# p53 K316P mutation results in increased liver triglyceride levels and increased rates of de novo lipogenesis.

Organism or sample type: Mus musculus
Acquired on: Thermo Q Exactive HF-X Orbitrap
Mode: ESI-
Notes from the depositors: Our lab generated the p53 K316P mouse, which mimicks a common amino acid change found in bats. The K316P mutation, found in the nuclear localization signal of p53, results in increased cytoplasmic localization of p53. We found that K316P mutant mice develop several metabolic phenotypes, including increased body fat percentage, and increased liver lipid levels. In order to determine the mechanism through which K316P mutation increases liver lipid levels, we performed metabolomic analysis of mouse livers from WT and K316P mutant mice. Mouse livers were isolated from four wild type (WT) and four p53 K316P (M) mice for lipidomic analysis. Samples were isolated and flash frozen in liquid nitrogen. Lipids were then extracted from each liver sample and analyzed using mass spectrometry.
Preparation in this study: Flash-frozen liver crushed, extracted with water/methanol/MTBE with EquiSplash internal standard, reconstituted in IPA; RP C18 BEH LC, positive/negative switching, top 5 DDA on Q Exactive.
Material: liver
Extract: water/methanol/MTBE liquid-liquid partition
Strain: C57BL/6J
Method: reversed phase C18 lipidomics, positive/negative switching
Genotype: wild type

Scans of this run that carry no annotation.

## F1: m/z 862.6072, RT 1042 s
Large (above 20% of base peak): 61.0073,153.1133,183.8618,257.1881,302.2336,541.5838,691.1747

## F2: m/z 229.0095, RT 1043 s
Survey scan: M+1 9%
Large (above 20% of base peak): 229.0091

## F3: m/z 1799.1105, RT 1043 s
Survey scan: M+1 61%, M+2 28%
Large (above 20% of base peak): 140.1407,158.9241,161.3630,302.1905,310.6165,338.4468,342.5166,703.1442,1019.2366,1276.0353,1799.1046

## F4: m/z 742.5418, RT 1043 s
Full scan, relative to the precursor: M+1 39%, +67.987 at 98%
Large (above 20% of base peak): 61.0100,71.9037,189.8553,279.2323,302.2387,735.9216

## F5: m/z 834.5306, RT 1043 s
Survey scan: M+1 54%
Large (above 20% of base peak): 61.0043,61.0073,171.9923,181.0254,181.7819,283.2639,431.2663,512.1918

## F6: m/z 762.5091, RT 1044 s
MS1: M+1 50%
Large (above 20% of base peak): 60.7226,63.4894,86.4441,129.3983,217.2177,286.3257,622.1306

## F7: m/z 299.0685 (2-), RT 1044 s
Large (above 20% of base peak): 257.0217,278.9847,299.0691
Small (below 20%): 58.0125,61.0103,61.0133,66.3099,68.4773,87.9433,93.2047,129.7000,213.0134,238.9931

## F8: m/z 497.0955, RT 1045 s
Large (above 20% of base peak): 213.0141,216.0529,497.0971
Small (below 20%): 64.8849,171.9838,195.0228,257.0037,473.8115

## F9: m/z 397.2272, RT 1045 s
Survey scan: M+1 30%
Large (above 20% of base peak): 96.9591,216.0562,397.2271
Small (below 20%): 56.9441,110.1304,124.9698,164.2158,210.8446,216.0307,356.9772,376.9880

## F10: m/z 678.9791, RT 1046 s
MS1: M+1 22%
Large (above 20% of base peak): 166.9918
Small (below 20%): 61.0137,136.9434,143.8576,205.9901,289.9659,314.9873,469.7195,678.9766

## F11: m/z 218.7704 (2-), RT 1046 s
Large (above 20% of base peak): 61.0070,61.0102,154.9924,170.9872,178.9917,198.9821,198.9996
Small (below 20%): 50.2495,91.9854,112.1429,132.9899,190.9921,238.1254

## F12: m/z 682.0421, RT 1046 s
Large (above 20% of base peak): 61.0054,111.9107,122.1477,213.0141,453.0314,504.2307,682.0433

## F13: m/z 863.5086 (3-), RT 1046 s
Large (above 20% of base peak): 435.0230

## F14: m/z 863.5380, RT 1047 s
Large (above 20% of base peak): 61.0081,61.0110,85.0960,213.0139,284.9098,374.2937,751.8581

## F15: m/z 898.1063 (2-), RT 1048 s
Large (above 20% of base peak): 227.2012,245.5877,258.4677,315.2126,322.7621,369.8781,448.2130,603.2521,679.4053,783.9979

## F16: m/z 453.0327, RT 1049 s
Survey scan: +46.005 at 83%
Large (above 20% of base peak): 112.9849,143.0106,213.0140,453.0354
Small (below 20%): 50.0569,61.0078,61.0109,114.9934,133.8747,206.8530,239.0119,273.9475

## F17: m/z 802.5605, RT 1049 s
Large (above 20% of base peak): 59.0446,218.9344,279.2318,318.0905,330.6905,345.1772,358.6777

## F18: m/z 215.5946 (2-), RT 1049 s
Large (above 20% of base peak): 52.8054,56.0461,61.0149,68.4701,96.8003,125.8730,128.9951,157.8626,166.9930,194.9877,197.1184,219.2222

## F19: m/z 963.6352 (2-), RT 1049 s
Large (above 20% of base peak): 210.0174,227.2019,302.2330,849.0275
Small (below 20%): 150.1603,225.1863,371.6725,461.4710,727.4351

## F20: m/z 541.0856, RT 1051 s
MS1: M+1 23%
Large (above 20% of base peak): 213.0140,497.0950
Small (below 20%): 92.0658,195.0230,257.0038,330.1250

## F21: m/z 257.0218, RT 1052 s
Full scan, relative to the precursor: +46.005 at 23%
Large (above 20% of base peak): 213.0148,216.9894,257.0248
Small (below 20%): 80.1012,218.9361,218.9574,228.9885,236.9965

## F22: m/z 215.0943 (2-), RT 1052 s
Large (above 20% of base peak): 60.8343,83.7019,108.2927,114.0749,116.9949,125.8725,128.9946,147.5814,166.9917,194.9866,195.0056

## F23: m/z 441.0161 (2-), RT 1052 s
Large (above 20% of base peak): 215.6646,441.0172
Small (below 20%): 52.6493,52.7742,56.8921,57.1557,60.4612,60.8324,60.8354,62.3331,92.3382,96.9590,137.3416,215.6900,248.3485,302.1964

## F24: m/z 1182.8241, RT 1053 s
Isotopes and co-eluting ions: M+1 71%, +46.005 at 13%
Large (above 20% of base peak): 197.1299,302.1863,522.6359,702.0367,987.6949,1064.2485,1082.0239,1182.8180

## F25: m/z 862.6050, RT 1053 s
Large (above 20% of base peak): 61.0093,61.0135,84.8792,90.0701,139.8573,213.0143,246.3078,396.1627

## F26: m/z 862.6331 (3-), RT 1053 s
Large (above 20% of base peak): 302.1891,1130.9021

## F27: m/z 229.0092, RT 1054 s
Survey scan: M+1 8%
Large (above 20% of base peak): 229.0091

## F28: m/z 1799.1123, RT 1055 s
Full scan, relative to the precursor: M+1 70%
Large (above 20% of base peak): 140.2423,158.9243,204.6089,272.2090,302.2316,806.5951,1799.0889

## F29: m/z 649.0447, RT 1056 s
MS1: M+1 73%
Large (above 20% of base peak): 61.0056,435.0208,649.0456
Small (below 20%): 99.9799,394.9719,617.3909

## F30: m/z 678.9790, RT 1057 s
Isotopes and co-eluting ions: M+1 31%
Large (above 20% of base peak): 166.9917
Small (below 20%): 61.0057,103.9292,221.8261,302.1927,314.9857,394.3222,678.9791
